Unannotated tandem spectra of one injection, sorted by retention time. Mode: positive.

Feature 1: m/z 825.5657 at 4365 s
mass;Intensity
80.948;0.063
86.097;0.075
90.977;0.139
146.982;0.043
158.964;0.068
167.980;0.042
184.073;1.000
185.077;0.070
216.923;0.068
226.951;0.080
825.561;0.215

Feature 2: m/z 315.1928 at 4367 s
mass;Intensity
62.982;0.052
90.977;0.112
102.949;0.066
116.964;0.047
144.995;0.055
163.005;0.082
240.232;0.098
254.212;1.000
254.248;0.517
255.157;0.058
255.215;0.065
268.264;0.059
269.267;0.382
270.246;0.053
270.271;0.049

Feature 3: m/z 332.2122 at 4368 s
mass;Intensity
80.948;0.013
98.985;0.041
268.263;0.032
269.267;0.078
270.270;0.275
271.273;0.035
332.212;1.000

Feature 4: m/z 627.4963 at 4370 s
mass;Intensity
80.948;0.232
82.945;0.278
86.097;0.043
90.977;0.888
158.964;0.526
216.923;0.215
218.920;0.686
226.952;1.000
227.955;0.047
243.136;0.289
301.140;0.292
511.375;0.174
559.286;0.148

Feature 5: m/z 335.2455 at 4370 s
mass;Intensity
57.071;0.055
62.983;0.141
80.948;0.169
82.946;0.072
90.977;0.157
103.956;0.061
116.964;0.055
201.864;0.095
219.875;0.204
236.878;0.076
238.216;0.599
253.880;0.087
254.889;0.074
274.193;1.000
275.196;0.059
303.141;0.362
308.807;0.085
309.816;0.064

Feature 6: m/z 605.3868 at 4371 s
mass;Intensity
57.071;0.007
62.982;0.005
71.086;0.006
80.948;0.058
82.945;0.006
90.977;0.078
128.953;0.008
158.964;0.038
206.894;0.024
216.922;0.112
218.920;0.006
226.951;0.030
264.853;0.005
435.368;0.005
545.366;0.006
605.387;1.000

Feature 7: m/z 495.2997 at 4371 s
mass;Intensity
57.071;0.102
59.050;0.075
69.071;0.092
80.948;0.604
82.945;0.185
90.977;1.000
158.964;0.164
164.921;0.137
215.126;0.085
232.908;0.136
261.124;0.078
285.221;0.086
332.812;0.115
336.802;0.096
375.200;0.103
390.403;0.082
427.212;0.699
495.301;0.833

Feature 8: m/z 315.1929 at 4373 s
mass;Intensity
62.983;0.051
90.977;0.103
102.949;0.087
144.995;0.059
163.006;0.089
197.920;0.042
215.089;0.047
240.233;0.098
254.212;1.000
254.248;0.531
255.157;0.056
255.215;0.076
255.252;0.045
268.264;0.061
269.267;0.383
270.243;0.044
270.270;0.044

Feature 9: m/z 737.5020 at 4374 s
mass;Intensity
57.071;0.011
59.050;0.013
80.948;0.057
82.945;0.017
86.097;0.013
90.977;0.182
120.966;0.014
146.982;0.038
158.964;0.097
164.009;0.014
198.956;0.014
216.922;0.076
218.922;0.014
221.925;0.009
226.951;0.090
273.210;0.011
367.823;0.010
737.503;1.000

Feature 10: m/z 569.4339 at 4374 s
mass;Intensity
59.050;0.102
71.086;0.054
75.102;0.054
80.948;0.297
82.945;0.203
90.977;1.000
112.117;0.046
158.964;0.562
216.924;0.099
226.952;0.390
228.958;0.054
244.305;0.046
295.995;0.048
383.169;0.234
409.185;0.108
489.288;0.184
537.151;0.051
559.275;0.059

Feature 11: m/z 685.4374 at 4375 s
mass;Intensity
59.050;0.010
80.948;0.067
82.946;0.030
90.977;0.128
158.964;0.084
163.803;0.006
208.892;0.010
216.923;0.137
218.920;0.118
226.951;0.155
236.988;0.008
263.704;0.007
591.580;0.008
685.436;1.000

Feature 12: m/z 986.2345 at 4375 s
mass;Intensity
80.948;0.082
86.097;0.021
90.977;0.254
146.982;0.071
158.964;0.165
167.981;0.020
216.923;0.102
218.921;0.022
226.951;0.218
262.215;0.023
352.898;0.020
609.754;0.028
610.755;0.021
611.252;0.022
687.484;0.024
807.513;0.020
969.628;0.020
986.234;1.000

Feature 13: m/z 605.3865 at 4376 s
mass;Intensity
62.982;0.006
80.948;0.072
82.945;0.010
88.934;0.005
90.977;0.074
128.954;0.007
158.964;0.034
206.894;0.034
216.922;0.121
226.952;0.045
365.110;0.006
441.909;0.005
460.020;0.005
605.387;1.000

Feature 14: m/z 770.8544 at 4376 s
mass;Intensity
80.948;0.119
86.097;0.061
90.977;0.366
158.964;0.293
167.980;0.062
184.073;0.773
216.923;0.190
218.920;0.065
226.951;1.000
468.736;0.118
482.754;0.322
496.770;0.223
572.822;0.054

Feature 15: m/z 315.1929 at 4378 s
mass;Intensity
62.982;0.050
70.066;0.044
80.948;0.050
90.977;0.092
102.948;0.064
116.964;0.065
144.995;0.047
163.005;0.081
218.191;0.040
240.232;0.090
254.212;1.000
254.248;0.590
255.158;0.059
255.215;0.072
268.264;0.053
269.267;0.398
270.243;0.051
270.271;0.044

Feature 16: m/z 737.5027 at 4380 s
mass;Intensity
54.029;0.010
62.982;0.012
80.948;0.041
82.945;0.015
86.097;0.011
90.977;0.147
115.862;0.010
120.967;0.016
146.982;0.017
158.964;0.087
164.009;0.047
207.198;0.010
216.923;0.044
218.920;0.015
226.951;0.097
439.917;0.010
596.472;0.016
737.501;1.000

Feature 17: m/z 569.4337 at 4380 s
mass;Intensity
62.982;0.050
80.948;0.495
82.945;0.266
89.060;0.079
90.977;1.000
134.963;0.057
158.964;0.594
198.247;0.046
216.923;0.105
218.921;0.078
226.952;0.391
228.956;0.068
336.805;0.060
350.988;0.053
383.167;0.102
393.861;0.059
409.184;0.113
489.287;0.299

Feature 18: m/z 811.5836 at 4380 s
mass;Intensity
57.071;0.042
80.948;0.182
82.945;0.051
86.097;0.185
90.977;0.358
120.967;0.060
146.982;0.255
158.964;0.239
184.073;1.000
216.922;0.373
218.920;0.157
226.952;0.349
305.099;0.189
689.525;0.122
705.520;0.057
743.541;0.044
779.555;0.369
780.563;0.060

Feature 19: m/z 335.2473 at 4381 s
mass;Intensity
62.982;0.155
80.948;0.188
82.945;0.085
90.977;0.187
201.865;0.107
208.884;0.087
219.875;0.256
226.894;0.077
236.877;0.104
238.217;0.692
250.894;0.083
252.893;0.070
253.880;0.132
254.888;0.109
274.193;1.000
275.196;0.106
303.141;0.382
308.807;0.114

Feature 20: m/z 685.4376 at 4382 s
mass;Intensity
59.050;0.013
80.948;0.092
82.945;0.051
90.977;0.144
158.964;0.119
208.891;0.019
216.923;0.213
218.920;0.152
226.951;0.235
685.436;1.000

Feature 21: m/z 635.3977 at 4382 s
mass;Intensity
80.948;0.123
90.977;0.434
158.964;0.511
216.923;0.113
226.951;1.000
309.204;0.068
635.403;0.893

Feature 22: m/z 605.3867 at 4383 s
mass;Intensity
80.948;0.079
90.977;0.073
106.954;0.005
122.972;0.005
128.954;0.011
158.964;0.038
175.181;0.006
175.197;0.005
206.894;0.030
216.923;0.113
226.952;0.031
443.680;0.005
542.803;0.006
605.387;1.000

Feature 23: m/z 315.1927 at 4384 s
mass;Intensity
62.982;0.058
90.977;0.108
102.949;0.073
116.964;0.044
144.995;0.054
163.006;0.109
218.191;0.047
240.232;0.095
254.212;1.000
254.248;0.468
255.156;0.056
255.216;0.076
255.252;0.049
268.264;0.059
269.267;0.369
270.243;0.065
270.271;0.045

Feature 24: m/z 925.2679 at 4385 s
mass;Intensity
80.949;0.130
86.097;0.061
90.977;0.426
97.102;0.039
146.982;0.140
158.965;0.207
167.981;0.035
216.923;0.212
225.043;0.049
226.952;0.409
236.960;0.031
352.897;0.047
547.541;0.031
649.721;0.055
687.482;0.052
796.529;0.046
913.851;0.050
925.264;1.000

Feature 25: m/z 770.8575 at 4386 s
mass;Intensity
80.948;0.124
90.977;0.366
158.964;0.328
167.980;0.066
184.073;0.800
216.923;0.241
226.952;1.000
468.738;0.199
482.754;0.448
483.756;0.061
496.770;0.363
572.821;0.076

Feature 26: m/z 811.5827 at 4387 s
mass;Intensity
59.050;0.050
80.948;0.108
86.097;0.130
90.977;0.298
120.967;0.049
146.982;0.222
158.964;0.155
164.008;0.057
184.073;1.000
216.922;0.410
218.920;0.125
226.952;0.375
243.063;0.059
257.079;0.062
305.101;0.193
689.524;0.180
705.517;0.141
779.555;0.362

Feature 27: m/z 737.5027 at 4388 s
mass;Intensity
59.050;0.013
80.948;0.068
82.946;0.015
86.097;0.010
90.977;0.133
120.967;0.012
146.982;0.019
158.964;0.078
164.009;0.012
198.974;0.010
216.924;0.044
218.921;0.018
226.951;0.066
345.020;0.009
432.859;0.011
625.803;0.011
688.296;0.010
737.502;1.000

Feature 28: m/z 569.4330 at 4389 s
mass;Intensity
57.071;0.056
59.050;0.109
80.948;0.431
82.945;0.271
90.977;1.000
107.967;0.045
158.964;0.575
216.923;0.068
218.920;0.056
226.952;0.387
235.790;0.053
294.993;0.079
336.802;0.070
388.857;0.060
409.183;0.098
489.287;0.264

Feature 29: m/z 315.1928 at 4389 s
mass;Intensity
62.982;0.079
90.977;0.099
102.949;0.067
144.995;0.076
163.006;0.093
197.920;0.041
240.232;0.078
254.212;1.000
254.248;0.564
255.155;0.056
255.214;0.064
255.252;0.044
268.263;0.063
269.267;0.382
270.243;0.060
270.270;0.053

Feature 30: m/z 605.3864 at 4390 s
mass;Intensity
66.938;0.016
66.942;0.024
80.948;0.068
82.945;0.006
90.977;0.073
128.953;0.007
158.964;0.040
206.894;0.032
216.923;0.102
226.951;0.037
423.883;0.005
605.387;1.000

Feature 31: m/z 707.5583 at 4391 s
mass;Intensity
59.050;0.021
80.948;0.077
82.945;0.017
90.977;0.203
120.966;0.073
158.964;0.106
164.008;0.104
216.923;0.081
218.921;0.016
226.951;0.100
341.245;0.055
341.760;0.015
367.322;0.049
375.289;0.015
397.270;0.061
545.459;0.047
567.438;0.067
707.557;1.000

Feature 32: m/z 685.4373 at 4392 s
mass;Intensity
57.071;0.012
80.948;0.077
82.945;0.035
90.977;0.191
158.964;0.104
208.892;0.015
216.922;0.168
218.919;0.123
226.951;0.215
555.089;0.009
685.435;1.000

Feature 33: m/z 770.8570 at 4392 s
mass;Intensity
80.948;0.118
90.977;0.271
158.964;0.322
167.980;0.078
184.073;0.648
216.922;0.218
226.951;1.000
468.739;0.152
481.759;0.040
482.755;0.368
496.769;0.288
498.745;0.050
572.818;0.079

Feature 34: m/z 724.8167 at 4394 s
mass;Intensity
80.948;0.335
82.945;0.118
90.977;1.000
95.086;0.087
158.964;0.608
198.957;0.254
216.922;0.476
218.920;0.132
226.951;0.652
454.722;0.356
468.739;0.580
482.757;0.545
504.776;0.135
561.696;0.096
562.690;0.232
576.708;0.138
578.690;0.098
687.490;0.092

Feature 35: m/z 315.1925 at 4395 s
mass;Intensity
51.941;0.046
62.982;0.064
90.977;0.069
102.948;0.078
116.964;0.060
144.995;0.064
163.006;0.091
220.883;0.049
240.233;0.098
254.212;1.000
254.248;0.531
255.156;0.058
255.214;0.083
268.264;0.047
269.266;0.363
270.247;0.062
270.267;0.067
308.807;0.078

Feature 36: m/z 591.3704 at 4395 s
mass;Intensity
57.070;0.011
80.948;0.064
82.945;0.009
89.982;0.008
90.977;0.182
95.011;0.010
158.963;0.050
207.196;0.010
214.748;0.009
216.922;0.070
218.919;0.009
226.952;0.088
387.011;0.010
423.882;0.011
545.365;0.020
591.370;1.000

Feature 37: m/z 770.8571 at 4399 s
mass;Intensity
80.948;0.124
86.097;0.041
90.977;0.390
158.964;0.311
167.980;0.078
184.073;0.593
216.923;0.215
226.951;1.000
454.722;0.040
468.738;0.206
481.758;0.069
482.754;0.522
496.770;0.389
498.751;0.079
516.760;0.076
572.823;0.097

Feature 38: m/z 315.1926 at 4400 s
mass;Intensity
62.982;0.050
84.081;0.047
90.977;0.075
102.949;0.060
116.964;0.054
144.995;0.076
163.006;0.090
240.232;0.086
254.212;1.000
254.248;0.497
255.157;0.057
255.215;0.067
268.264;0.049
269.267;0.368
270.243;0.069
270.271;0.048
308.806;0.043

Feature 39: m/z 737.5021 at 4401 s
mass;Intensity
59.050;0.012
80.948;0.057
82.946;0.012
90.977;0.133
120.966;0.019
134.122;0.010
146.982;0.013
157.033;0.009
158.964;0.076
164.008;0.017
216.923;0.084
218.921;0.038
226.951;0.088
339.157;0.010
352.903;0.009
383.895;0.009
720.099;0.010
737.502;1.000

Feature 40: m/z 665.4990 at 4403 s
mass;Intensity
90.977;0.119
130.003;0.204
148.013;1.000
158.964;0.068
198.957;0.089
216.923;0.053
226.952;0.097
540.476;0.590
541.478;0.086
558.486;0.781
559.490;0.118

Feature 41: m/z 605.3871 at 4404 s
mass;Intensity
80.948;0.065
82.945;0.009
90.977;0.070
125.143;0.005
128.953;0.011
158.964;0.046
206.893;0.024
215.151;0.006
216.923;0.115
226.952;0.040
264.853;0.007
605.387;1.000

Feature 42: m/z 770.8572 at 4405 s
mass;Intensity
80.948;0.093
90.977;0.323
158.964;0.277
167.980;0.082
184.073;0.680
216.922;0.188
226.952;1.000
454.723;0.065
468.739;0.251
481.757;0.073
482.754;0.559
495.766;0.057
496.771;0.459
498.753;0.082
558.807;0.067
572.821;0.086

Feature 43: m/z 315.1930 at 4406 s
mass;Intensity
62.982;0.050
90.977;0.071
102.949;0.058
116.964;0.062
144.995;0.053
163.006;0.083
240.233;0.072
254.212;1.000
254.248;0.493
255.158;0.063
255.214;0.082
268.264;0.048
269.267;0.387
270.243;0.059
270.270;0.043

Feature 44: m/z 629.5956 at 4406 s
mass;Intensity
59.050;0.115
62.982;0.047
80.948;0.236
82.945;0.046
90.977;0.584
158.964;0.227
216.922;0.203
218.921;0.050
226.952;0.310
240.232;0.897
241.235;0.042
268.264;1.000
269.266;0.052
301.141;0.200
301.284;0.311
329.317;0.256
629.593;0.147

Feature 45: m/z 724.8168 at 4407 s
mass;Intensity
80.949;0.304
82.945;0.094
90.977;1.000
158.964;0.595
198.957;0.134
216.924;0.319
218.920;0.233
226.951;0.719
440.709;0.106
454.721;0.405
468.738;0.750
482.754;0.832
484.732;0.105
504.779;0.224
556.723;0.224
562.692;0.313
576.707;0.305
590.719;0.251

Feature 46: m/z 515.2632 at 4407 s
mass;Intensity
59.050;0.064
80.948;0.075
90.977;0.138
107.967;0.043
142.939;0.016
158.965;0.058
164.921;0.018
185.115;0.018
226.952;0.043
308.806;0.011
311.126;0.030
336.801;0.012
355.819;0.011
395.313;0.017
398.747;0.019
412.762;0.017
447.293;0.040
515.263;1.000

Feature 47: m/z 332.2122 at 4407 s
mass;Intensity
80.949;0.013
98.985;0.042
268.263;0.031
269.267;0.083
270.270;0.287
271.273;0.030
322.902;0.014
332.212;1.000

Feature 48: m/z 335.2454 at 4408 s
mass;Intensity
62.983;0.200
80.949;0.244
82.946;0.099
90.977;0.231
201.865;0.131
208.884;0.074
219.876;0.271
220.884;0.071
225.887;0.070
226.894;0.098
236.878;0.100
238.217;0.701
250.894;0.112
253.879;0.099
254.889;0.100
274.193;1.000
303.141;0.350
308.808;0.142

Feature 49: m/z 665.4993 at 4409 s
mass;Intensity
80.948;0.053
90.977;0.124
130.003;0.192
148.013;1.000
158.964;0.062
198.956;0.090
216.922;0.068
226.952;0.126
540.475;0.572
541.478;0.096
548.675;0.045
558.486;0.756
559.490;0.120

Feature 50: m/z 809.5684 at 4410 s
mass;Intensity
57.071;0.042
80.948;0.146
86.097;0.147
90.977;0.338
146.982;0.374
158.964;0.184
179.032;0.137
184.073;0.375
216.923;0.360
218.921;0.048
226.952;0.293
244.071;0.211
287.089;0.103
625.515;0.044
735.532;1.000
736.532;0.198

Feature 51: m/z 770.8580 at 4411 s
mass;Intensity
66.905;0.137
80.948;0.107
86.097;0.063
90.977;0.336
158.964;0.308
167.980;0.072
184.073;0.543
216.922;0.182
226.951;1.000
454.722;0.067
468.738;0.196
480.762;0.052
482.754;0.507
496.769;0.425
498.754;0.061
516.759;0.065
558.804;0.060
572.820;0.083

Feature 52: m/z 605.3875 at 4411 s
mass;Intensity
62.982;0.006
80.948;0.066
82.946;0.008
90.977;0.083
119.971;0.005
128.954;0.017
158.964;0.035
206.894;0.032
216.923;0.110
218.920;0.006
226.952;0.042
405.869;0.006
605.387;1.000

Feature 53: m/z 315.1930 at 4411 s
mass;Intensity
62.982;0.068
66.972;0.073
84.081;0.045
90.977;0.076
102.949;0.078
116.964;0.049
144.995;0.060
163.006;0.105
240.233;0.079
254.212;1.000
254.248;0.546
255.158;0.053
255.214;0.088
255.252;0.043
268.264;0.052
269.267;0.361
270.243;0.063
270.271;0.044

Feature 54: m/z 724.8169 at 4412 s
mass;Intensity
80.949;0.305
90.977;0.943
158.965;0.648
198.957;0.151
216.923;0.432
218.920;0.127
226.952;0.541
454.725;0.582
468.739;1.000
482.754;0.875
502.745;0.297
504.776;0.290
505.752;0.266
541.773;0.135
542.701;0.256
544.790;0.139
562.691;0.403
576.707;0.431

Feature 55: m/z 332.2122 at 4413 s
mass;Intensity
80.948;0.015
98.985;0.035
268.263;0.033
269.267;0.083
270.270;0.270
271.272;0.029
322.901;0.012
332.212;1.000

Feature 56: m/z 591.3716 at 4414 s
mass;Intensity
59.050;0.009
62.982;0.008
71.086;0.008
72.959;0.008
80.037;0.009
80.948;0.045
82.945;0.017
90.977;0.160
145.045;0.008
150.909;0.008
158.964;0.057
216.922;0.061
218.920;0.012
226.951;0.056
387.008;0.011
423.882;0.011
545.362;0.019
591.373;1.000

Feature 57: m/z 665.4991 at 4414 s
mass;Intensity
80.948;0.045
90.977;0.118
130.003;0.194
148.013;1.000
158.964;0.068
198.956;0.063
216.922;0.064
226.952;0.107
540.475;0.569
541.478;0.081
558.486;0.765
559.488;0.102

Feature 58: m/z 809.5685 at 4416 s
mass;Intensity
80.948;0.151
86.097;0.177
90.977;0.428
146.982;0.418
158.964;0.206
164.009;0.053
167.980;0.047
179.032;0.123
184.073;0.598
216.923;0.437
218.920;0.053
226.952;0.341
244.070;0.193
287.089;0.138
625.517;0.130
735.532;1.000
736.538;0.193
779.553;0.097

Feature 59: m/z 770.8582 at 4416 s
mass;Intensity
66.904;0.119
80.948;0.125
90.977;0.310
158.964;0.255
167.980;0.068
184.073;0.575
216.923;0.235
226.952;1.000
454.722;0.083
468.738;0.246
481.759;0.068
482.754;0.551
496.770;0.472
516.759;0.059
558.806;0.057
572.819;0.102

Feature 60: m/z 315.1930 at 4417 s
mass;Intensity
62.982;0.055
90.977;0.072
102.949;0.089
116.964;0.062
144.996;0.060
163.005;0.093
215.089;0.043
220.883;0.043
240.233;0.065
254.212;1.000
254.248;0.540
255.157;0.060
255.214;0.093
269.267;0.376
270.243;0.056
270.270;0.046
308.808;0.045

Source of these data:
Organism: Bathymodiolus childressi
Mass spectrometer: Q Exactive
Preparation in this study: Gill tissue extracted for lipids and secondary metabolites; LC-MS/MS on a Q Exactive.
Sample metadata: material: gill tissue
Title: Bathymodiolus comp
Accession: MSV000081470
